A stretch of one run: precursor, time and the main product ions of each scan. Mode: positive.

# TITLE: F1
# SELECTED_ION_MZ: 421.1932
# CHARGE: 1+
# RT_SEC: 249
403.1776;98,
385.1643;63,
375.1818;43,
357.1699;100,
343.1539;40,
339.1591;55,
315.1591;39,
311.1639;55,
297.1487;46,
269.1535;44

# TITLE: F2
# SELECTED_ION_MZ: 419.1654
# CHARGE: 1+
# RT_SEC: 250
419.1682;100,
401.2057;11,
401.1546;19,
383.1457;11,
373.1648;11,
355.1538;17,
327.1591;11,
313.1437;9,
309.1476;9,
267.1377;11

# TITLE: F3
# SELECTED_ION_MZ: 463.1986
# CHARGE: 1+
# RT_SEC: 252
445.1818;100,
427.1695;80,
399.1788;85,
381.1686;49,
353.1744;57,
339.1583;52,
187.1115;47,
173.0962;48,
121.1013;52,
107.0855;51

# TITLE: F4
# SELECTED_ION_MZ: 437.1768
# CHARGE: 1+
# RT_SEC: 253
419.1656;100,
401.2047;55,
401.1517;61,
373.1643;94,
355.1939;58,
355.1526;71,
331.1540;55,
327.1588;60,
313.1435;56,
177.0914;55

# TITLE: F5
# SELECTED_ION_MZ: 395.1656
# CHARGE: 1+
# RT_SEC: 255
377.1573;100,
359.1489;79,
349.1650;63,
331.1540;93,
317.1384;62,
313.1432;78,
303.1589;52,
299.1280;56,
285.1483;62,
271.1332;55

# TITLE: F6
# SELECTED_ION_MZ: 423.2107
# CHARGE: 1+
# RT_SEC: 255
405.1909;82,
405.1440;74,
387.1838;82,
359.1850;100,
341.1749;93,
327.1585;59,
313.1754;57,
285.1477;60,
267.1382;62,
157.1007;59

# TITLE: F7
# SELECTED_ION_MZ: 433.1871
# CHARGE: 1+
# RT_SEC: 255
415.1762;100,
387.1806;39,
369.1697;84,
355.1538;38,
351.1591;50,
341.1746;43,
327.1599;42,
323.1657;47,
281.1535;39,
133.1012;40

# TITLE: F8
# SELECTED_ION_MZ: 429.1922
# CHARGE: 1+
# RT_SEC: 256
429.1935;100,
411.1818;20,
411.1402;19,
394.1521;26,
383.1844;16,
177.0914;15,
161.0960;17,
121.0648;16,
107.0855;18,
83.0494;16

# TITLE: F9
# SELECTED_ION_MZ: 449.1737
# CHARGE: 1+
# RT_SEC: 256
431.2224;79,
431.1616;100,
413.2054;70,
413.1599;67,
403.1724;70,
385.2071;98,
367.1509;66,
343.1560;70,
161.0960;59,
107.0853;72

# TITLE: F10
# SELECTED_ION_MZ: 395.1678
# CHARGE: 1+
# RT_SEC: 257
395.1733;100,
377.1573;84,
359.1486;84,
349.1645;57,
331.1540;91,
313.1433;51,
303.1588;52,
285.1482;53,
271.1330;53,
229.1220;51

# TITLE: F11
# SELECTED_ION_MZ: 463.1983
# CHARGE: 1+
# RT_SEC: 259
463.2044;100,
445.1811;25,
427.1744;14,
385.1648;14,
381.1659;18,
171.1167;15,
119.0856;14,
109.0649;16,
107.0855;14,
93.0699;15

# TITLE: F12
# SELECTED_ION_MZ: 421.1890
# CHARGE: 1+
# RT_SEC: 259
421.1852;100,
403.1748;39,
385.1620;27,
375.1811;23,
357.1693;34,
343.1541;20,
339.1588;17,
311.1641;19,
297.1486;20,
255.1382;18

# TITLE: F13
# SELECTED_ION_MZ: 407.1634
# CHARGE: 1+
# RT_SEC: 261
407.1680;100,
389.1559;30,
371.1447;21,
361.1650;20,
343.1542;32,
325.1433;21,
315.1596;16,
297.1490;17,
283.1332;21,
269.1540;16

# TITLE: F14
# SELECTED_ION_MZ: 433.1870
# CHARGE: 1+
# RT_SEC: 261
433.1925;100,
415.1745;26,
397.1589;10,
387.1802;12,
369.1692;16,
323.1646;11,
309.1480;10,
281.1548;10,
173.0963;10,
109.0649;9

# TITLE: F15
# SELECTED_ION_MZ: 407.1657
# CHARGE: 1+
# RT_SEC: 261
407.1682;100,
389.2043;24,
389.1531;31,
371.1871;21,
361.1646;27,
343.1909;17,
343.1537;28,
315.1592;18,
283.1330;19,
269.1529;17

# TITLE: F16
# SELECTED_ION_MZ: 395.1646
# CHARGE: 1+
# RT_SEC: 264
377.1579;100,
359.1479;66,
349.1650;50,
331.1539;84,
313.1433;44,
299.1281;44,
285.1486;66,
271.1334;53,
257.1165;43,
243.1387;51

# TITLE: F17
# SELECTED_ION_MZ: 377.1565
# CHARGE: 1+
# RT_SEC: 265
377.1582;100,
359.1863;21,
359.1479;30,
341.1753;16,
331.1538;22,
313.1798;20,
313.1436;27,
285.1487;14,
267.1380;14,
253.1222;14

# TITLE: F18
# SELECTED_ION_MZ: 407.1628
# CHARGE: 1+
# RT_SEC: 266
407.1685;100,
389.2059;16,
389.1537;28,
371.1869;17,
371.1462;17,
361.1651;21,
343.1912;17,
343.1539;21,
297.1490;17,
255.1385;14

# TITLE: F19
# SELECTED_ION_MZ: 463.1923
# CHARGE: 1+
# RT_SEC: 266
445.1817;100,
427.1725;55,
417.1906;56,
399.1756;71,
381.1680;61,
159.1168;56,
133.1010;66,
119.0856;55,
109.0650;55,
107.0855;59

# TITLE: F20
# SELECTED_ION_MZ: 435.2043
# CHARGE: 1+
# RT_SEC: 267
435.2069;100,
417.1920;67,
399.1808;56,
389.1991;41,
371.1853;67,
357.1701;39,
353.1754;42,
325.1804;33,
311.1638;35,
119.0853;34

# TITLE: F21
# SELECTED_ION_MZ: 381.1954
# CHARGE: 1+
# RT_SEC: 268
363.1807;100,
363.1424;61,
345.1703;97,
335.1855;66,
335.1485;54,
317.1745;93,
303.1592;77,
299.1639;57,
257.1533;73,
171.1164;60

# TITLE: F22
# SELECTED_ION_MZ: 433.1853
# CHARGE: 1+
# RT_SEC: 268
433.1903;100,
415.1711;21,
397.1587;10,
387.1809;11,
369.1684;10,
341.1761;9,
323.1643;11,
309.1486;11,
241.1225;10,
135.0804;9

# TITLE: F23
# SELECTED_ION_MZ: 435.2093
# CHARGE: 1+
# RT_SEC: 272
435.2066;100,
417.1929;79,
399.1803;49,
371.1893;65,
353.1752;38,
339.1593;30,
329.1766;32,
325.1797;33,
161.0960;32,
105.0699;29

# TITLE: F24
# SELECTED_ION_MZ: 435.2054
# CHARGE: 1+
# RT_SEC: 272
417.1924;100,
399.1799;92,
389.2006;61,
381.1709;62,
371.1855;97,
357.1703;62,
353.1748;77,
325.1808;63,
311.1645;84,
95.0854;60

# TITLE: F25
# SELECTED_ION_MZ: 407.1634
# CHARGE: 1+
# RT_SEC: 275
407.1669;100,
389.2047;20,
389.1532;28,
371.1877;19,
361.1646;15,
343.1880;21,
343.1595;19,
325.1792;17,
315.1582;14,
283.1686;15

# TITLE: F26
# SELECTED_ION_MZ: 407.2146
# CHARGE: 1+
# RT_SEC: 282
389.2008;98,
389.1511;69,
371.1452;54,
343.1902;100,
343.1536;58,
325.1805;54,
283.1690;61,
171.1170;60,
157.1014;57,
145.1012;54

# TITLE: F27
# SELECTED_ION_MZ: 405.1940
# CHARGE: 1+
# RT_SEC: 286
405.1898;100,
387.1795;23,
369.1688;15,
359.1851;19,
341.1748;21,
323.1645;11,
313.1798;12,
309.1489;10,
281.1537;15,
253.1221;10

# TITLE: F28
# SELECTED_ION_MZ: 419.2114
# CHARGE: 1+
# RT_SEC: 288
419.2090;100,
401.2001;63,
401.1568;34,
383.1866;48,
373.2033;42,
355.1906;58,
337.1798;42,
309.1857;37,
295.1695;32,
133.1013;33

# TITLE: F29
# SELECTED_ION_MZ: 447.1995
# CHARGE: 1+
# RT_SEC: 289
429.1855;100,
401.1959;64,
383.1863;67,
161.0961;46,
159.1170;47,
157.1014;64,
145.1010;61,
135.0806;57,
123.0805;55,
107.0856;57

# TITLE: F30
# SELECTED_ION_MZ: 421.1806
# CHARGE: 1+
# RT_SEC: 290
421.1861;100,
403.2215;19,
403.1671;21,
385.1620;14,
375.1805;27,
357.2081;13,
357.1700;22,
329.1758;14,
171.1171;13,
107.0855;14

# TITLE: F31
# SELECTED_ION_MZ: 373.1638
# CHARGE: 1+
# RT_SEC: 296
373.1622;100,
355.1909;14,
355.1522;11,
337.1804;6,
327.1959;11,
327.1591;8,
309.1837;8,
281.1544;7,
267.1381;6,
197.1325;7

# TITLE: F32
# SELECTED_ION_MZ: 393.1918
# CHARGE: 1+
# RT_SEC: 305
393.1942;100,
375.1782;36,
357.1671;31,
347.1854;39,
329.1743;28,
311.1646;24,
269.1537;27,
121.1010;23,
107.0859;27,
95.0855;27

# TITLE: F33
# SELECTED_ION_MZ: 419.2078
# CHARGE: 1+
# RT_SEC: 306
401.1962;100,
383.1856;42,
373.2010;47,
355.1906;41,
313.1805;39,
281.1534;38,
161.0962;37,
145.1014;37,
123.0807;36,
121.1011;38

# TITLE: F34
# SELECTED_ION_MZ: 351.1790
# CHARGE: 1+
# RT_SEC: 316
351.1775;100,
333.2061;21,
333.1693;36,
315.1958;29,
305.1753;22,
287.2003;33,
287.1645;27,
273.1482;24,
133.1012;24,
119.0855;24

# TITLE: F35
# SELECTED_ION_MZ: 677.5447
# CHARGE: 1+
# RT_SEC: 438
677.5447;100,
478.3512;15,
404.3118;12,
296.2208;3,
177.9720;2

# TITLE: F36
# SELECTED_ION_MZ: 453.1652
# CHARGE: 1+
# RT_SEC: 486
430.2015;12,
426.2083;4,
385.1783;100,
371.1628;51,
238.9083;5,
236.9078;5,
90.9766;37

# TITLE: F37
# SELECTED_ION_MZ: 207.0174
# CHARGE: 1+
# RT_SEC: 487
184.0015;14,
165.9908;7,
156.9905;10,
133.9746;41,
116.9719;7,
115.9640;100

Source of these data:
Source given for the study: environmental samples
Mass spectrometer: Q Exactive
Preparation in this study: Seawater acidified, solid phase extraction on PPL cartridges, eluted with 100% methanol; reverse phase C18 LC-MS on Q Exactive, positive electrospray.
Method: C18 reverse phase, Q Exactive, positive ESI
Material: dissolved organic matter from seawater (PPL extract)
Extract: solid phase extraction (PPL), methanol
Title: Lab ETNP 2017 and 2018
Keywords: DOM, marine metabolomes
